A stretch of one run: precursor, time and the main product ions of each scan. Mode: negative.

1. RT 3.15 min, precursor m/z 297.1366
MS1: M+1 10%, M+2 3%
# Dominant (50-100%)
297.1368
# Major (15-50%)
96.9588
# Minor (4-15%)
79.9561

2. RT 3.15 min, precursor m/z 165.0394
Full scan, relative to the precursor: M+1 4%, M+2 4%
# Dominant (50-100%)
149.0083
# Major (15-50%)
93.0001 / 165.0398
# Minor (4-15%)
74.9896 / 91.0208

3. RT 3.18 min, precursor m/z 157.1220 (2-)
# Dominant (50-100%)
157.1221
# Minor (4-15%)
130.0396
# Trace (0-4%)
52.0357 / 62.2332 / 62.3172 / 62.8621 / 65.0132 / 78.3831 / 78.3875 / 84.7034 / 88.4878 / 88.4930 / 89.0129 / 115.0289

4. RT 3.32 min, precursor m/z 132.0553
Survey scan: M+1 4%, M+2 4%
# Dominant (50-100%)
67.0289 / 91.0289 / 132.0557
# Major (15-50%)
65.0132 / 66.8817 / 69.9188 / 81.0445 / 105.0442 / 109.9889

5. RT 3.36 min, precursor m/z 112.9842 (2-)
# Dominant (50-100%)
68.9945

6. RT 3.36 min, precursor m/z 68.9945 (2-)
# Dominant (50-100%)
68.9945
# Trace (0-4%)
52.1736 / 61.5143 / 62.2331 / 62.5889 / 62.7516 / 64.4959 / 65.1116 / 78.3566 / 78.3849 / 82.1578 / 84.1367 / 84.2423 / 88.4919

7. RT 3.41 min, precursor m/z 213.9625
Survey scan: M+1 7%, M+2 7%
# Dominant (50-100%)
134.0057 / 213.9627
# Major (15-50%)
57.9744
# Minor (4-15%)
150.0005

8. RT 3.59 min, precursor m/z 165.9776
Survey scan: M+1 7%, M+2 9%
# Dominant (50-100%)
165.9778
# Major (15-50%)
134.0057
# Minor (4-15%)
57.9744
# Trace (0-4%)
63.9434 / 102.0335

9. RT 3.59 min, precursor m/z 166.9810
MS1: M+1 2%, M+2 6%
# Dominant (50-100%)
166.9809
# Minor (4-15%)
57.9744 / 135.0096
# Trace (0-4%)
58.9741 / 58.9777 / 69.0340 / 69.9185 / 134.0056 / 134.0443 / 138.9518 / 148.9725

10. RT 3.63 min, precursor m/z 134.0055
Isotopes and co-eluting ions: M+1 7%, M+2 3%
# Dominant (50-100%)
57.9744 / 134.0056

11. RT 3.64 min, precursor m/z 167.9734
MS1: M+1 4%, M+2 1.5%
# Dominant (50-100%)
167.9735
# Minor (4-15%)
57.9745 / 59.9702 / 134.0057 / 136.0015
# Trace (0-4%)
69.9152 / 88.8885 / 102.0335 / 116.9310 / 127.8918 / 136.0123

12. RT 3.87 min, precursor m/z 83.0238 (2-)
# Dominant (50-100%)
83.0238
# Minor (4-15%)
51.4220 / 59.1956 / 61.9147 / 62.0367 / 63.4145 / 66.1365 / 69.9170 / 78.3849 / 79.1754 / 84.7093 / 86.1872 / 88.4892 / 91.9709

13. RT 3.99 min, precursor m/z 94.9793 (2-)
# Dominant (50-100%)
76.9688 / 94.9793

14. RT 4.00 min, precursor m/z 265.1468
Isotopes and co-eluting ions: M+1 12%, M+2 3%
# Dominant (50-100%)
265.1471
# Major (15-50%)
96.9588
# Minor (4-15%)
79.9562 / 212.9624

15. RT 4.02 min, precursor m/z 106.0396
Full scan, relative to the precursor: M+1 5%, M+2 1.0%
# Dominant (50-100%)
106.0397
# Major (15-50%)
64.0180 / 65.0132
# Trace (0-4%)
69.9182

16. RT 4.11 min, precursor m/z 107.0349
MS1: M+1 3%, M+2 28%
# Dominant (50-100%)
65.0132 / 107.0351
# Minor (4-15%)
66.0084

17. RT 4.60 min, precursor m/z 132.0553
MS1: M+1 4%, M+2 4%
# Dominant (50-100%)
67.0288 / 91.0288 / 132.0552
# Major (15-50%)
62.9993 / 65.0134 / 67.9450 / 69.9160 / 81.0446 / 84.8825 / 105.0446

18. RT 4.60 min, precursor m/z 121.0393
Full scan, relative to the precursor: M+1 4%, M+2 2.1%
# Dominant (50-100%)
94.0459 / 96.9757 / 97.0456

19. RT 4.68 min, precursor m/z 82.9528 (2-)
# Dominant (50-100%)
82.9528
# Minor (4-15%)
66.9579
# Trace (0-4%)
61.2512 / 61.6497 / 61.9133 / 62.7249 / 69.9184 / 78.3543 / 78.3838 / 78.3881 / 84.7065 / 86.4082 / 88.4904

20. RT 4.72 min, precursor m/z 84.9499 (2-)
# Dominant (50-100%)
84.9499
# Minor (4-15%)
68.9550
# Trace (0-4%)
60.0810 / 60.7279 / 61.6485 / 62.2334 / 64.2534 / 64.5393 / 64.8255 / 69.9161 / 72.5101 / 78.3867 / 88.4899 / 104.9442

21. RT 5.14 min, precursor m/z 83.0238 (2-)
# Dominant (50-100%)
83.0238
# Minor (4-15%)
52.9772 / 56.5224 / 60.7268 / 61.6484 / 61.9162 / 62.2320 / 62.2350 / 63.4130 / 65.1930 / 67.3716 / 69.9165 / 78.3857 / 84.7054

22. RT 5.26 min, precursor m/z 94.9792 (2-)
# Dominant (50-100%)
76.9688 / 94.9793

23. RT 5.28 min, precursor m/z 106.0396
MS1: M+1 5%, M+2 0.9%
# Dominant (50-100%)
106.0397
# Major (15-50%)
64.0180 / 65.0132
# Trace (0-4%)
61.9142 / 69.9168 / 74.0191 / 79.0286 / 80.9101 / 82.9833 / 91.9593

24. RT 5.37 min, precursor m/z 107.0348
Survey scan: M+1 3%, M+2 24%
# Dominant (50-100%)
65.0132 / 107.0351
# Minor (4-15%)
66.0085

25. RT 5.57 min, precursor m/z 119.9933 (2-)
# Dominant (50-100%)
119.9934
# Major (15-50%)
76.9512
# Minor (4-15%)
61.6489 / 62.2345 / 62.5901 / 63.8332 / 63.9611 / 64.5392 / 78.3831 / 84.7067 / 88.4879 / 100.6805 / 115.5775 / 134.0432

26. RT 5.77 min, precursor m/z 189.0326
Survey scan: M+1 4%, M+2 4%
# Dominant (50-100%)
74.0235 / 143.0449 / 155.0451
# Major (15-50%)
99.0556 / 111.0549 / 189.0330
# Minor (4-15%)
66.0598 / 69.9168 / 70.0287 / 96.0318 / 147.0662

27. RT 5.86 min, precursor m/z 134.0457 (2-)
# Dominant (50-100%)
134.0459
# Major (15-50%)
107.0349
# Minor (4-15%)
92.0241
# Trace (0-4%)
62.1133 / 62.2329 / 65.0132 / 78.3830 / 88.4891

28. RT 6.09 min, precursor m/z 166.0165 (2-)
# Dominant (50-100%)
166.0167
# Major (15-50%)
79.9561
# Minor (4-15%)
80.9640 / 106.9796
# Trace (0-4%)
100.0389 / 102.0547 / 124.0059

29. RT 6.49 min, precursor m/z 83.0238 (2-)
# Dominant (50-100%)
83.0237
# Minor (4-15%)
61.6493 / 62.2319 / 62.3192 / 64.5402 / 64.6800 / 69.9176 / 70.4742 / 77.2120 / 78.3856 / 80.1486 / 84.7054 / 88.4904

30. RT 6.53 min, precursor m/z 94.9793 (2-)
# Dominant (50-100%)
76.9688 / 94.9793

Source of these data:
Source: Mus musculus
Mass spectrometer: Thermo Q Exactive Orbitrap
Preparation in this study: Retinas extracted in 80% methanol with isotope-labelled amino acid standards, bead homogenized, dried, reconstituted in water. Z-HILIC/pHILIC column, pH 9 gradient, Q Exactive Orbitrap with polarity switching.
Sample: time: postnatal day 17; material: retina; strain: C57BL/6J; health: oxygen-induced retinopathy; treatment: vehicle (PBS)
Project: Exogenous L-serine supply protects against retinopathy of prematurity in a murine model
